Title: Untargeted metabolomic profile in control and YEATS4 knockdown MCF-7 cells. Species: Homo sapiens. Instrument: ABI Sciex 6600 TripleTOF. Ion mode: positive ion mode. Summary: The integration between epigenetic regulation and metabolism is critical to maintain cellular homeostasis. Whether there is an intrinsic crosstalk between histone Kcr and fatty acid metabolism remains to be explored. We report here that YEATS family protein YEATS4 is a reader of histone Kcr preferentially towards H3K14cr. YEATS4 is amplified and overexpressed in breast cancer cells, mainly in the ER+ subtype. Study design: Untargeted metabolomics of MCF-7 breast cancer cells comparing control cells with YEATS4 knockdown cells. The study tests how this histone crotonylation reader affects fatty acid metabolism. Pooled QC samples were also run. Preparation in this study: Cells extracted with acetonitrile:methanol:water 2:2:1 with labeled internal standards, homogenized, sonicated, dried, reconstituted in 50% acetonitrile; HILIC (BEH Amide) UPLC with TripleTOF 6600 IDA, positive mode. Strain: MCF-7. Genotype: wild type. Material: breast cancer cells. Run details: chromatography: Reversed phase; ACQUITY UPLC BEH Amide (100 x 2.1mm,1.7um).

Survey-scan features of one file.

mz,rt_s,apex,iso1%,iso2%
948.570,304,1.3e3,-,-
860.638,304,1.3e3,-,-
644.696,304,1.3e3,-,-
1012.561,304,1.3e3,77,-
1108.567,304,1.3e3,-,-
1004.628,304,1.2e3,-,-
693.301,304,7.7e3,34,22
574.747,304,7.0e3,14,-
712.674,304,3.5e3,-,-
468.749,304,2.6e3,-,-
714.648,304,2.6e3,-,-
650.662,304,2.0e3,-,-
652.656,304,1.6e3,-,-
663.683,304,1.6e3,-,-
872.661,304,1.6e3,-,-
743.678,304,1.3e3,-,-
644.706,304,1.3e3,-,-
590.635,304,1.3e3,-,-
276.842,305,9.2e3,-,-
514.722,305,6.5e3,-,-
452.717,305,4.8e3,-,-
655.344,305,4.2e3,32,-
614.685,305,3.9e3,40,67
84.913,305,3.9e3,-,-
378.801,305,3.8e3,-,-
432.858,305,2.2e3,-,-
874.636,305,2.1e3,-,-
745.650,305,1.8e3,-,-
914.574,305,1.8e3,44,71
645.689,305,1.7e3,-,-
846.611,305,1.7e3,50,-
694.675,305,1.6e3,-,-
534.702,305,1.5e3,-,-
665.660,305,1.5e3,-,-
677.681,305,1.4e3,-,-
764.630,305,1.4e3,-,-
414.761,306,1.0e4,-,-
576.725,306,1.0e4,13,56
376.803,306,1.0e4,-,-
476.764,306,6.2e3,-,-
676.689,306,5.7e3,-,-
416.758,306,4.8e3,-,-
776.648,306,4.2e3,-,-
617.388,306,4.2e3,36,-
678.686,306,3.6e3,-,-
778.646,306,2.6e3,-,-
876.619,306,2.5e3,-,-
454.715,306,2.4e3,-,-
318.796,306,2.2e3,-,-
878.608,306,2.1e3,-,-
646.684,306,2.1e3,57,-
695.669,306,2.1e3,-,-
816.605,306,2.1e3,-,-
696.663,306,2.1e3,55,-
595.707,306,1.9e3,-,-
596.703,306,1.9e3,55,-
638.728,306,1.8e3,-,-
716.643,306,1.8e3,-,-
86.911,306,1.4e3,-,-
976.581,306,1.4e3,-,-
727.669,306,1.4e3,-,-
715.640,306,1.3e3,-,-
627.703,306,1.3e3,50,-
554.677,306,1.3e3,-,-
546.722,306,1.3e3,-,-
298.825,306,1.7e3,-,-
252.927,308,1.3e3,-,-
218.146,308,8.2e3,14,-
192.108,308,1.5e3,-,-
928.360,308,1.3e3,-,-
204.131,309,6.9e3,-,-
168.082,309,4.6e3,-,-
228.106,309,2.6e3,-,-
125.093,309,1.4e3,-,-
555.094,310,2.4e3,28,-
95.063,310,2.3e3,-,-
516.335,311,8.2e3,21,-
102.094,311,5.4e3,8,-
267.119,311,1.6e3,-,-
517.137,311,1.3e3,-,-
144.070,311,1.3e3,-,-
258.119,311,3.5e3,-,-
166.091,311,2.1e3,-,-
217.126,312,1.0e4,-,-
248.159,312,3.5e3,17,-
144.106,314,6.6e3,10,-
150.062,314,3.1e3,10,-
449.235,314,2.5e3,-,-
531.299,314,1.3e3,29,-
569.256,314,1.3e3,28,-
607.213,314,1.3e3,34,-
182.087,314,4.2e3,12,-
203.145,314,3.3e3,-,-
165.060,314,3.2e3,-,-
288.214,315,1.7e3,15,-
241.164,316,6.6e3,-,-
133.036,316,2.7e3,-,-
152.075,316,2.5e3,14,-
121.109,316,1.4e3,-,-
140.006,317,3.9e3,-,-
207.104,317,2.2e3,-,-
169.139,317,1.6e3,-,-
345.029,317,1.5e3,-,-
988.517,318,4.4e3,49,17
279.104,318,2.8e3,-,-
729.807,318,2.2e3,76,-
748.787,318,1.9e3,78,-
130.090,318,1.3e3,-,-
98.978,319,1.2e4,-,-
208.177,319,2.0e3,-,-
129.070,319,1.8e3,-,-
84.083,319,1.3e3,-,-
148.048,320,5.2e3,-,-
250.997,320,4.8e3,6,-
71.954,320,2.2e3,-,-
826.836,320,2.1e3,71,-
353.949,320,1.6e3,14,43
295.139,320,1.5e3,-,-
136.066,320,8.8e3,8,-
123.059,320,4.2e3,-,-
305.136,320,3.7e3,-,-
722.801,320,3.3e3,65,-
807.860,320,3.1e3,73,-
217.114,320,1.9e3,-,-
378.147,320,1.8e3,39,-
327.019,320,1.8e3,-,-
742.283,320,1.6e3,72,-
489.257,320,1.6e3,25,-
146.085,320,1.4e3,-,-
147.084,320,1.3e3,-,-
733.791,320,1.3e3,-,-
289.060,321,5.7e3,15,7
259.150,321,5.5e3,-,-
205.093,321,3.7e3,-,-
160.102,321,2.5e3,-,-
128.074,321,2.2e3,-,-
936.497,321,1.8e3,41,-
606.196,321,1.6e3,52,-
502.127,322,8.8e3,23,10
184.080,322,7.2e3,7,-
245.159,322,5.9e3,13,-
92.018,322,5.2e3,-,-
587.217,322,4.4e3,51,-
185.945,322,3.2e3,-,-
234.142,322,3.2e3,-,-
386.127,322,2.9e3,19,-
375.114,322,2.6e3,22,-
558.094,322,2.5e3,26,-
1135.473,322,2.2e3,52,27
161.097,322,2.0e3,-,-
369.228,322,1.6e3,23,-
579.228,322,1.5e3,49,-
626.280,322,1.4e3,-,-
438.191,322,1.4e3,-,-
126.025,322,1.3e3,-,-
68.051,323,1.0e4,-,-
175.125,323,7.7e3,-,-
156.081,323,5.1e3,-,-
481.191,323,2.3e3,-,-
446.153,323,2.0e3,26,23
198.095,323,1.7e3,-,-
213.131,323,1.6e3,-,-
217.058,324,1.0e4,-,-
188.029,324,4.6e3,-,-
128.005,324,3.2e3,-,-
443.232,324,2.9e3,-,-
227.121,324,2.1e3,-,-
335.107,324,2.1e3,-,-
155.086,324,2.1e3,-,-
169.034,324,1.7e3,-,-
500.293,324,1.7e3,-,-
143.122,325,2.1e3,-,-
215.146,325,3.8e3,21,-
87.057,325,2.5e3,-,-
402.176,325,1.4e3,-,-
432.189,326,1.1e4,-,-
301.114,326,1.0e4,13,16
825.412,326,9.5e3,44,-
131.684,326,7.1e3,-,-
547.284,326,3.5e3,-,-
178.092,326,3.0e3,-,-
323.095,326,2.6e3,-,-
295.116,326,2.5e3,-,-
339.070,326,2.4e3,-,-
330.154,326,2.3e3,-,-
526.311,326,2.2e3,-,-
585.238,326,2.1e3,-,-
601.217,326,1.7e3,-,-
313.123,326,1.3e3,-,-
309.147,326,1.3e3,-,-
694.342,327,7.7e3,-,-
394.231,327,6.9e3,-,-
91.061,327,5.9e3,-,-
285.022,327,5.8e3,-,-
212.042,327,4.3e3,-,-
269.052,327,3.0e3,-,-
809.438,327,2.3e3,47,-
569.153,327,2.1e3,-,-
537.184,327,2.0e3,-,-
249.164,327,1.9e3,-,-
